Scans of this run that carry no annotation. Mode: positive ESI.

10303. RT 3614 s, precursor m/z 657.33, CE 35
202.97(10)
204.13(33)
219.01(16)
220.08(24)
275.24(83)
291.19(53)
292.35(2)
391.38(3)
421.27(6)
437.26(17)
438.47(3)
454.20(4)
477.32(7)
493.31(52)
495.31(69)
499.32(2)
511.25(100)
512.16(6)
559.47(3)
613.34(3)
616.65(2)
621.40(5)
624.74(2)
638.67(9)
639.32(28)
640.38(23)

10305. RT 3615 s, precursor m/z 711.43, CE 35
266.99(39)
347.22(22)
351.24(9)
365.26(9)
383.21(81)
401.20(9)
413.67(10)
425.39(9)
483.48(10)
484.83(12)
531.46(8)
546.86(27)
555.85(9)
561.55(16)
565.31(11)
585.46(8)
601.19(16)
603.44(13)
621.34(28)
639.43(44)
645.29(13)
652.41(16)
657.40(54)
675.21(35)
679.85(15)
692.91(100)
693.66(15)
698.13(8)

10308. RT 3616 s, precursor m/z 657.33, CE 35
203.13(7)
204.08(21)
219.29(15)
220.11(17)
275.21(63)
291.18(35)
292.29(3)
437.34(12)
454.43(6)
477.37(4)
493.39(73)
495.28(58)
511.28(100)
521.32(3)
560.40(2)
613.20(5)
621.39(4)
629.81(4)
638.74(4)
639.34(18)
640.45(22)

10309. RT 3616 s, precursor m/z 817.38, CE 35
275.26(3)
478.27(4)
508.22(2)
623.34(53)
641.36(76)
653.42(39)
671.37(100)
798.20(2)
799.43(3)

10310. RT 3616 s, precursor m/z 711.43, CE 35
267.14(38)
303.12(13)
377.40(11)
383.11(100)
384.08(12)
413.22(16)
451.27(14)
530.39(21)
539.30(16)
547.48(15)
549.73(28)
555.37(11)
584.91(12)
603.31(23)
613.41(17)
621.31(66)
637.30(26)
639.25(61)
652.22(13)
653.31(20)
654.07(18)
657.35(23)
675.35(28)
684.14(20)
691.32(22)
692.58(79)
693.24(68)
693.85(11)

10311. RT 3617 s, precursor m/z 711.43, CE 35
251.31(5)
269.12(5)
326.58(11)
377.99(6)
379.07(5)
489.31(6)
533.50(8)
545.45(5)
551.44(12)
557.34(8)
566.84(7)
569.50(11)
587.25(10)
605.34(45)
614.54(11)
623.35(49)
629.39(6)
641.05(59)
658.29(5)
659.27(62)
669.23(9)
672.10(5)
676.38(5)
677.39(24)
694.54(32)
695.37(100)
701.35(7)
704.11(8)

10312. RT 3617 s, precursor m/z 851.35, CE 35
671.41(7)
689.39(100)
832.91(2)

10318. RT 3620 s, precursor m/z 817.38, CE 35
275.10(3)
478.31(4)
508.31(4)
623.35(56)
641.32(74)
653.38(47)
654.48(3)
671.34(100)
799.21(5)

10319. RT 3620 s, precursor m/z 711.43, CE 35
335.28(5)
387.32(4)
551.47(4)
562.57(7)
569.36(11)
572.62(3)
574.08(4)
577.38(5)
587.31(7)
589.79(5)
597.32(6)
605.61(55)
609.96(4)
615.17(6)
616.94(5)
623.48(50)
636.63(6)
640.50(7)
641.37(32)
649.70(4)
655.32(5)
659.13(22)
669.41(5)
674.24(11)
674.84(5)
677.19(42)
695.19(100)
696.64(7)

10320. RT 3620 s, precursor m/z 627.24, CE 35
531.36(3)
559.15(3)
560.22(4)
582.64(6)
583.27(100)
599.06(2)
609.21(55)

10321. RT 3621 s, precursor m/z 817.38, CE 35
275.22(3)
478.30(4)
508.20(6)
623.33(64)
624.29(32)
624.89(2)
641.34(88)
642.33(48)
653.37(44)
654.40(27)
655.43(2)
671.30(100)
672.41(57)
698.27(3)
799.55(5)

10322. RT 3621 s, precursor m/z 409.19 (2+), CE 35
144.95(7)
146.98(29)
176.93(55)
390.59(11)
391.28(13)
641.29(100)
671.41(66)

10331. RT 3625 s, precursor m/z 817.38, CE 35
275.33(3)
478.42(3)
508.34(3)
623.35(56)
641.36(73)
653.37(49)
654.33(3)
671.38(100)
798.52(2)

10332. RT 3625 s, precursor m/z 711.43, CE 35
321.37(6)
341.43(7)
397.16(6)
551.19(9)
561.17(5)
587.30(8)
597.20(11)
605.26(31)
615.26(10)
617.05(7)
623.33(100)
632.61(14)
641.08(52)
641.74(8)
647.53(8)
657.42(5)
659.39(18)
668.31(5)
669.53(7)
673.45(5)
675.48(7)
677.08(31)
680.89(11)
694.30(13)
695.33(96)
696.44(10)
701.03(9)
704.05(17)

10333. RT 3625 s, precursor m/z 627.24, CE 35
327.25(7)
402.30(4)
529.26(4)
542.11(4)
559.46(4)
564.39(2)
582.68(7)
583.32(100)
591.42(3)
595.61(2)
608.56(2)
609.29(53)
617.74(2)

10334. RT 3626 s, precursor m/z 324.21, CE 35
212.10(4)
268.09(100)

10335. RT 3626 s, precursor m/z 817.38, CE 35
275.19(5)
305.49(2)
478.01(5)
478.65(5)
623.33(61)
624.31(33)
641.30(79)
642.31(55)
653.41(56)
654.35(31)
655.25(3)
671.31(100)
672.39(65)
697.75(2)
799.24(3)
800.52(6)

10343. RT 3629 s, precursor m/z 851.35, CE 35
671.43(11)
689.28(100)
832.57(2)
833.50(2)

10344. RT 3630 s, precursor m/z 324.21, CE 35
212.03(3)
268.12(100)

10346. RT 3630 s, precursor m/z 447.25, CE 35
185.24(21)
261.04(10)
277.23(21)
287.12(8)
296.20(8)
297.18(9)
298.24(6)
298.89(8)
317.31(10)
318.13(8)
331.55(15)
335.44(13)
354.62(16)
360.63(7)
361.41(9)
365.91(16)
372.48(9)
375.41(9)
384.44(9)
388.36(9)
388.97(7)
392.72(28)
401.20(19)
411.36(24)
416.53(9)
429.18(100)
430.45(27)
438.45(18)

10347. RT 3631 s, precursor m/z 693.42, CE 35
387.35(14)
393.21(13)
396.51(15)
413.42(19)
475.03(20)
484.96(14)
491.14(17)
537.13(24)
547.99(12)
552.37(14)
577.49(29)
594.69(47)
598.30(26)
603.17(28)
604.41(16)
621.49(91)
629.81(23)
634.67(36)
639.51(65)
652.28(16)
656.53(32)
657.33(48)
665.93(26)
670.86(22)
674.64(32)
675.32(100)
676.38(12)
684.40(42)

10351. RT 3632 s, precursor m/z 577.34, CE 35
176.96(4)
206.95(5)
211.15(3)
273.16(3)
279.29(4)
291.33(3)
363.06(3)
368.00(3)
369.25(9)
389.07(3)
451.55(3)
459.12(3)
474.17(3)
479.09(3)
489.25(6)
491.32(4)
495.72(5)
509.55(3)
517.22(3)
518.48(3)
519.41(4)
520.06(3)
523.33(4)
533.34(7)
541.27(18)
559.06(100)
560.01(7)
561.93(4)

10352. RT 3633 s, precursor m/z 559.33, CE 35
437.11(2)
504.71(2)
505.41(7)
523.42(40)
541.24(100)

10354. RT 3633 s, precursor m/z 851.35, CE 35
671.31(8)
689.29(100)

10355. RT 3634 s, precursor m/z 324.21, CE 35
212.02(4)
268.11(100)

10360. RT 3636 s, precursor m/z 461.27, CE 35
133.20(8)
171.06(5)
183.07(10)
197.25(18)
207.26(7)
238.40(9)
243.09(18)
255.13(11)
261.13(14)
279.33(12)
283.21(5)
286.81(6)
289.33(8)
295.32(6)
295.93(9)
328.97(21)
335.13(13)
339.08(6)
369.06(10)
403.26(10)
412.32(35)
415.29(7)
421.27(9)
442.72(11)
443.36(100)
444.28(8)
452.46(21)
461.10(15)

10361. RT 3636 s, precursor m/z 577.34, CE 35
207.05(4)
208.92(3)
225.32(3)
273.18(2)
318.82(3)
335.31(3)
352.10(2)
369.16(10)
403.26(3)
413.50(2)
414.85(2)
421.95(5)
478.99(2)
479.87(4)
495.58(3)
499.44(3)
511.42(3)
512.61(7)
516.78(3)
517.39(3)
522.84(3)
523.53(4)
541.20(17)
543.38(3)
545.97(5)
555.71(2)
559.15(100)
560.23(3)

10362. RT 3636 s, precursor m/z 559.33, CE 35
436.27(2)
487.34(2)
505.43(8)
522.40(2)
523.29(49)
541.21(100)

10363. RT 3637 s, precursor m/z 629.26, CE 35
299.14(3)
432.28(3)
575.43(4)
585.16(100)
593.33(6)
611.24(49)

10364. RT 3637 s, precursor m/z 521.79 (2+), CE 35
162.80(11)
214.98(10)
224.82(10)
267.30(12)
273.22(11)
285.90(13)
317.18(13)
331.19(11)
376.47(11)
406.45(15)
413.76(21)
437.04(42)
441.00(33)
442.12(13)
445.62(28)
450.43(13)
461.24(26)
473.51(20)
475.32(14)
478.32(27)
485.62(18)
490.50(12)
494.17(46)
495.04(23)
503.31(100)
504.49(97)
512.10(11)
512.96(43)

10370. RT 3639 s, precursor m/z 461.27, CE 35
185.12(5)
233.17(5)
243.41(21)
254.92(6)
271.36(14)
289.29(18)
312.94(4)
316.51(11)
317.55(27)
321.14(14)
326.93(6)
335.31(52)
340.14(6)
352.86(4)
363.02(7)
369.43(7)
377.19(9)
388.17(12)
388.97(8)
401.41(23)
405.19(13)
412.60(5)
416.49(9)
425.70(8)
429.92(9)
441.25(16)
443.29(100)
460.98(20)

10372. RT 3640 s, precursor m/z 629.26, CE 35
299.13(2)
432.13(3)
575.19(2)
585.23(100)
593.38(4)
611.19(45)

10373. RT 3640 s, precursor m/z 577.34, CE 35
176.85(5)
209.00(3)
255.21(3)
291.00(6)
329.29(5)
369.34(6)
384.91(3)
414.69(6)
419.02(4)
458.28(6)
479.56(3)
480.24(3)
486.98(7)
495.61(7)
512.21(9)
512.92(5)
518.78(7)
523.37(8)
530.97(3)
533.29(3)
541.28(17)
554.63(7)
558.45(16)
559.20(100)
560.58(9)
562.48(8)
568.33(4)
577.28(4)

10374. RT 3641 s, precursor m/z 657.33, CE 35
203.08(6)
204.09(24)
219.17(16)
220.13(15)
275.12(64)
291.14(44)
391.13(3)
421.34(3)
437.22(15)
454.37(7)
477.29(4)
493.31(62)
494.41(3)
495.40(45)
496.38(4)
511.36(100)
521.23(3)
555.14(2)
559.33(3)
577.35(2)
613.21(2)
621.40(5)
639.31(30)
640.42(28)
641.33(2)

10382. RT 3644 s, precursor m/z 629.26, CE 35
299.22(3)
432.31(4)
585.20(100)
593.25(4)
611.22(44)

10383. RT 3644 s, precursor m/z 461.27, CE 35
174.14(10)
188.22(8)
228.87(7)
235.07(7)
261.25(16)
294.16(5)
298.99(8)
313.29(9)
335.16(27)
345.15(5)
368.82(9)
395.86(12)
397.28(5)
406.79(14)
413.35(7)
417.41(13)
426.09(7)
427.18(8)
430.27(6)
431.45(5)
434.24(5)
439.77(7)
440.59(5)
443.17(100)
444.52(8)
445.37(13)
452.05(24)
452.76(13)

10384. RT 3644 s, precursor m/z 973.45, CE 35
543.36(9)
600.73(24)
624.28(9)
723.15(8)
766.45(9)
776.52(11)
793.34(8)
851.56(15)
870.83(24)
874.95(15)
897.11(10)
898.96(14)
903.91(7)
937.29(19)
941.53(10)
954.32(22)
955.51(100)

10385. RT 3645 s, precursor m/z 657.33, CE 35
202.98(7)
204.06(24)
219.04(10)
220.06(13)
275.16(46)
276.22(3)
291.13(30)
391.12(3)
421.20(5)
437.18(13)
454.34(5)
477.34(4)
493.29(51)
494.75(5)
495.44(45)
496.31(2)
511.38(100)
613.19(2)
621.26(7)
638.73(3)
639.41(22)
640.42(17)

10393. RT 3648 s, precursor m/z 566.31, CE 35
184.02(49)
223.02(2)
267.15(4)
351.36(3)
484.66(3)
516.41(3)
530.23(2)
534.39(27)
547.77(24)
548.47(100)

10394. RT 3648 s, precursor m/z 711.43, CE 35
230.07(11)
263.25(10)
365.14(9)
383.24(24)
427.38(11)
439.14(10)
477.44(10)
581.38(9)
585.42(15)
595.54(8)
603.34(10)
613.34(27)
621.31(100)
623.40(37)
629.84(18)
639.31(87)
657.21(49)
662.65(9)
666.52(26)
667.31(31)
668.19(17)
670.39(28)
675.33(42)
684.78(14)
691.24(8)
692.88(86)
693.63(36)
711.11(9)

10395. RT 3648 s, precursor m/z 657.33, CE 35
203.07(12)
204.12(19)
219.06(21)
220.09(11)
251.27(2)
275.10(64)
291.18(35)
421.03(3)
433.22(2)
437.32(15)
438.33(2)
454.24(8)
477.41(4)
478.36(2)
493.32(53)
494.31(6)
495.40(52)
509.14(2)
511.25(100)
521.46(3)
559.21(2)
567.29(2)
612.77(3)
613.43(3)
621.15(2)
639.38(30)
640.41(18)

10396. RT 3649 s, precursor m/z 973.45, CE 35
282.22(14)
554.36(7)
663.31(27)
665.26(14)
681.40(42)
725.60(17)
731.31(29)
742.26(13)
765.51(21)
811.02(100)
837.07(36)
857.48(18)
859.10(12)
877.47(55)
906.58(18)
910.36(13)
913.54(18)
927.01(32)
940.12(7)
955.44(95)

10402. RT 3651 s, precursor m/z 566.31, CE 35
184.07(41)
267.10(2)
351.01(3)
530.27(3)
534.39(28)
547.74(20)
548.46(100)

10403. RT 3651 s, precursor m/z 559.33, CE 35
487.62(2)
497.24(5)
505.38(8)
523.24(42)
541.18(100)

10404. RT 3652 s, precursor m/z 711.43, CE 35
384.18(16)
413.15(13)
507.19(11)
516.31(11)
534.89(16)
539.53(17)
544.34(20)
563.91(15)
567.55(22)
568.28(12)
575.52(11)
585.36(11)
603.43(17)
621.32(63)
623.32(11)
629.67(22)
632.93(11)
639.44(57)
648.03(13)
657.35(14)
666.88(20)
673.22(15)
674.90(35)
679.46(16)
690.56(11)
692.58(27)
693.36(100)
694.46(22)

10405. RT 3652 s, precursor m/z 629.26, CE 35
300.15(4)
433.33(2)
576.54(2)
586.22(100)
594.29(4)
612.16(46)
613.28(3)

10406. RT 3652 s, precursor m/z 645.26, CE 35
243.13(4)
285.22(6)
299.00(3)
303.12(23)
315.21(2)
448.27(3)
583.22(5)
584.59(2)
601.19(100)
609.27(3)
613.23(6)
627.22(70)

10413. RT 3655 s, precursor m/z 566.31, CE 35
184.05(29)
516.32(5)
534.39(18)
547.19(2)
548.34(100)
557.88(2)

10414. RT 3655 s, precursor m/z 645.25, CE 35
285.17(10)
303.10(15)
433.62(3)
583.34(6)
601.24(100)
608.85(3)
613.32(3)
627.19(73)
637.19(3)

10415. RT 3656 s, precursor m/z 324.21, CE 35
211.89(4)
268.12(100)

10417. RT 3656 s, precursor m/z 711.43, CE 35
337.29(9)
385.27(5)
408.57(6)
512.37(10)
529.26(6)
549.53(14)
564.95(7)
566.23(11)
569.19(8)
582.47(8)
585.66(24)
595.41(21)
603.37(47)
604.85(7)
613.27(11)
619.02(8)
621.41(46)
623.50(13)
639.30(74)
649.41(7)
657.00(24)
657.68(5)
670.26(12)
675.08(17)
679.20(11)
679.95(6)
693.11(100)
693.95(8)

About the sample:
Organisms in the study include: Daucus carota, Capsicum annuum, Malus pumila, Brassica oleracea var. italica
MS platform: LTQ-FT (Thermo Fisher Scientific)
Sample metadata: tissue: stalk and floret; organism: Brassica oleracea var. italica; isolate: KDRI2022_SE62_KP002
Title: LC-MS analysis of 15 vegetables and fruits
